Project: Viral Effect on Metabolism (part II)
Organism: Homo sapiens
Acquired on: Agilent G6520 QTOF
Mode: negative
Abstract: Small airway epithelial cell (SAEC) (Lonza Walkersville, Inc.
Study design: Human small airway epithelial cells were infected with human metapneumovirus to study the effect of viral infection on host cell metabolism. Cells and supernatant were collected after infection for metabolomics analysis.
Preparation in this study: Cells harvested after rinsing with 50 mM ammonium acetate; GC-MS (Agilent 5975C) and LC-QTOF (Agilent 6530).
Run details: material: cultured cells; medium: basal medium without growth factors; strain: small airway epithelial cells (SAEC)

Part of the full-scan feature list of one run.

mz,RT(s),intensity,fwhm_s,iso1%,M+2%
447.039,639,6.0e3,42,26,-
405.029,640,1.3e4,30,-,-
576.964,641,5.0e3,17,-,-
471.001,642,9.2e3,21,-,-
129.039,643,6.4e3,54,-,-
510.992,643,5.4e3,21,17,-
223.019,644,4.4e3,106,-,-
305.022,645,4.1e3,62,-,-
141.017,647,9.1e4,134,-,-
246.980,647,1.2e4,53,-,-
128.035,648,1.0e5,54,-,-
181.007,648,7.3e3,84,-,-
328.983,649,6.1e3,51,-,-
255.981,649,3.8e3,22,-,-
176.983,650,1.2e4,129,-,-
400.867,650,7.7e3,30,-,-
150.017,651,9.7e3,24,9,-
270.942,651,6.2e3,44,-,-
188.939,652,2.9e4,46,3,-
294.903,652,1.3e4,41,-,-
228.931,652,9.2e3,41,-,-
340.106,652,7.7e3,22,-,-
198.965,652,5.3e3,64,-,-
204.969,653,6.7e3,53,-,-
116.964,653,5.2e3,98,-,-
352.943,653,3.8e3,32,19,-
334.895,654,7.1e3,37,-,-
286.972,654,5.4e3,46,-,-
59.014,655,2.4e4,166,-,-
122.967,658,8.6e3,42,-,-
142.020,658,5.0e3,117,-,-
167.080,665,6.7e3,21,-,-
291.056,665,5.7e3,10,14,-
357.026,666,6.1e3,18,-,-
251.062,666,4.8e3,18,-,-
145.098,667,7.8e4,56,8,-
185.090,667,7.7e3,19,-,-
267.093,667,4.9e3,18,13,-
313.185,667,3.8e3,14,-,-
227.101,669,1.4e4,49,13,-
233.046,669,3.8e3,80,-,-
177.039,683,4.4e3,184,-,-
357.170,701,5.3e3,47,-,-
135.030,724,6.6e3,18,-,-
156.990,736,1.1e4,57,-,-
980.017,747,2.9e5,734,22,-
982.996,747,1.7e4,4,6,-
247.044,747,8.1e3,135,-,-
249.034,747,4.5e3,10,-,-
195.050,749,6.4e3,15,-,-
487.282,752,5.0e3,88,38,-
154.946,753,6.0e3,128,-,-
172.957,755,1.2e4,112,-,-
201.026,755,3.9e3,37,-,-
132.937,758,4.3e3,70,-,-
220.887,763,1.3e4,30,5,17
204.913,764,1.2e4,31,-,-
416.268,764,4.5e3,124,-,-
154.916,765,5.8e3,29,-,-
236.861,765,5.3e3,29,-,-
333.059,769,6.1e3,10,-,-
138.941,770,1.0e4,31,-,-
175.043,771,6.9e4,155,13,-
433.295,776,1.3e4,78,-,-
122.967,778,4.7e3,31,-,-
249.025,778,4.5e3,30,-,-
434.296,782,4.3e3,71,-,-
154.012,785,8.6e3,9,-,-
169.986,785,7.4e3,7,6,14
132.030,787,3.4e4,11,7,2
223.994,789,6.9e3,18,9,-
301.065,789,6.7e3,7,12,-
239.967,789,4.2e3,17,-,-
208.020,789,4.1e3,18,-,-
317.042,790,5.9e3,8,-,-
375.018,791,1.1e4,12,-,-
184.002,792,4.2e4,15,-,-
390.991,792,1.1e4,12,12,16
315.080,793,6.9e4,10,14,-
331.054,793,6.3e4,10,14,9
168.028,793,4.7e4,15,7,-
353.036,793,2.9e4,11,13,11
369.009,793,1.5e4,11,11,16
337.061,793,1.5e4,11,13,-
560.025,793,4.9e3,11,-,-
146.046,794,7.0e5,12,6,1
128.035,794,7.8e4,12,8,1
102.056,794,8.0e3,12,6,-
538.043,794,4.2e3,10,-,-
831.135,795,1.2e4,11,35,11
186.004,795,3.9e3,15,-,-
847.109,796,1.2e4,10,40,18
869.091,796,6.3e3,11,37,18
540.052,797,6.8e4,13,19,5
662.100,797,5.2e4,12,25,7
578.008,799,9.9e3,14,20,14
562.033,799,8.5e3,15,21,-
160.061,802,6.8e3,10,9,-
168.041,818,6.1e3,13,-,-
242.080,818,4.7e3,16,-,-
182.058,819,7.6e3,14,10,-
244.059,819,4.8e3,13,-,-
96.970,820,6.7e3,15,-,-
122.976,821,4.3e3,12,-,-
982.994,822,1.8e4,5,18,-
955.972,822,4.1e3,5,22,32
1033.988,823,6.4e3,6,25,-
122.969,829,4.4e3,49,-,-
275.124,838,1.4e4,12,18,4
247.046,838,5.7e3,76,-,-
204.913,843,6.9e3,74,-,-
176.045,844,1.0e4,78,-,-
220.887,844,8.1e3,74,-,-
249.025,844,4.3e3,62,-,-
285.045,844,3.7e3,73,-,-
138.941,845,1.0e4,77,-,-
416.268,845,5.3e3,76,35,-
154.916,853,4.7e3,75,-,-
253.021,853,4.1e3,74,-,-
236.861,857,3.9e3,51,-,-
175.043,867,8.2e4,79,-,-
403.969,876,4.1e3,27,20,-
350.039,878,7.7e3,25,-,-
381.986,879,9.5e3,24,15,-
346.029,880,1.2e4,20,-,-
345.034,880,1.2e4,20,-,-
210.088,880,5.3e3,16,-,-
328.057,881,8.4e4,21,14,7
128.036,881,1.3e4,16,-,-
613.151,881,6.7e3,5,27,17
711.048,881,5.6e3,19,-,-
996.139,881,4.8e3,5,-,-
651.111,882,5.8e4,13,27,20
673.095,882,1.7e4,16,27,-
965.987,882,8.6e3,5,-,-
260.088,882,7.3e3,16,-,-
306.075,883,1.8e6,17,13,6
344.031,883,8.9e4,20,-,-
272.088,883,6.9e4,17,13,3
635.137,883,5.6e4,14,27,15
143.046,883,1.7e4,17,-,-
160.008,883,6.7e3,16,-,-
695.075,883,5.0e3,18,-,-
155.083,883,3.8e3,15,14,-
254.076,884,1.0e4,16,-,-
288.065,884,9.9e3,17,17,8
177.036,884,6.7e3,18,8,-
145.062,884,4.1e3,15,-,-
366.013,885,1.7e4,24,-,-
228.098,885,1.0e4,18,13,-
184.109,885,3.9e3,13,-,-
248.973,896,2.0e4,28,-,-
172.036,899,2.1e4,10,16,-
345.079,900,1.9e4,12,18,13
367.060,901,5.0e3,9,22,-
383.035,901,4.4e3,9,-,-
247.048,902,4.4e3,24,-,-
220.887,908,4.5e3,59,-,-
204.913,909,4.5e3,63,-,-
249.020,911,4.8e3,24,-,-
416.269,912,4.0e3,46,-,-
177.041,914,4.4e3,55,-,-
329.031,919,1.1e4,12,12,8
188.056,923,3.4e4,9,15,2
210.029,925,6.2e3,10,-,-
174.042,926,1.8e4,8,-,-
161.045,929,1.4e4,8,10,-
238.978,929,3.9e3,15,-,-
353.049,930,5.0e3,13,20,-
147.030,931,1.9e4,9,8,-
129.020,931,5.9e3,8,-,-
613.138,933,9.5e3,11,29,7
117.019,936,4.1e3,10,-,-
133.014,937,1.7e5,11,5,1
115.004,937,3.7e4,11,6,-
71.014,937,8.2e3,10,-,-
154.993,937,4.2e3,8,-,-
112.041,940,5.9e3,10,12,-
188.981,940,4.5e3,16,-,-
628.055,945,8.9e3,10,22,5
644.029,945,7.2e3,11,26,16
606.073,946,5.8e4,11,19,6
229.012,946,7.3e3,11,12,-
171.006,948,5.8e3,11,-,-
289.032,950,7.7e3,14,-,-
265.042,951,5.5e4,11,1,-
96.970,951,6.4e3,13,-,-
535.036,952,3.9e3,11,-,-
565.046,953,1.3e5,11,18,5
587.028,953,1.7e4,11,19,7
603.002,953,1.6e4,11,18,13
624.983,953,4.5e3,11,19,15
259.022,954,4.2e4,11,9,-
145.015,955,7.2e3,20,-,-
425.079,959,6.5e3,11,22,13
664.115,960,5.0e3,11,31,-
323.028,970,3.9e3,12,14,-
384.010,971,4.0e3,11,-,-
346.055,972,4.6e4,11,14,3
368.036,972,4.7e3,11,-,-
